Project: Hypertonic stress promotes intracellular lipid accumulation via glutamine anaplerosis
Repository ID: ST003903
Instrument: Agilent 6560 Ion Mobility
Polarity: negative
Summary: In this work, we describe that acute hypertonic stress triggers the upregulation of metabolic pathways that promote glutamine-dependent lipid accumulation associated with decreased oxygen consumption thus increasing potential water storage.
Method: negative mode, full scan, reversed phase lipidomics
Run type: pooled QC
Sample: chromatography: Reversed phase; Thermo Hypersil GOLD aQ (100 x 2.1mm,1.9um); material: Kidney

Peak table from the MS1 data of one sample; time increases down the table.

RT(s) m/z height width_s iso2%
1211 254.9933 1.6e4 15 -
1211 775.0449 1.4e4 446 -
1211 198.9998 9.3e3 95 -
1212 244.9844 1.3e4 10 -
1212 919.0567 1.2e4 454 -
1213 111.0450 8.9e3 104 -
1215 469.0199 1.9e4 439 -
1215 503.0202 1.5e4 405 -
1215 304.9971 1.4e4 8 -
1215 999.0631 1.1e4 426 -
1215 1043.0654 1.1e4 392 -
1215 260.9959 9.4e3 14 -
1216 339.0068 2.0e4 448 -
1216 242.9907 1.5e4 29 -
1216 245.0020 1.4e4 10 -
1216 303.0024 1.4e4 95 -
1216 127.0399 8.3e3 20 -
1216 190.9936 7.9e3 7 -
1217 335.0058 1.5e4 435 -
1217 267.0055 1.2e4 25 -
1217 369.0332 1.1e4 8 -
1217 251.0027 1.0e4 11 -
1217 1083.0709 9.8e3 385 -
1217 257.1751 9.3e3 237 -
1217 206.9883 7.8e3 32 -
1217 431.2274 7.7e3 31 -
1218 597.0286 1.7e4 413 -
1218 411.0146 1.3e4 8 -
1218 1123.0741 8.6e3 342 -
1219 273.0090 1.4e4 117 -
1219 266.9879 1.3e4 25 -
1220 271.0041 1.3e4 30 -
1221 295.0018 1.4e4 16 -
1221 1012.0581 8.3e3 49 -
1223 557.0272 1.4e4 449 -
1224 515.0215 1.8e4 444 -
1224 337.0058 1.5e4 28 -
1224 327.0012 1.3e4 13 -
1224 232.9851 1.2e4 173 -
1224 271.0172 8.2e3 9 -
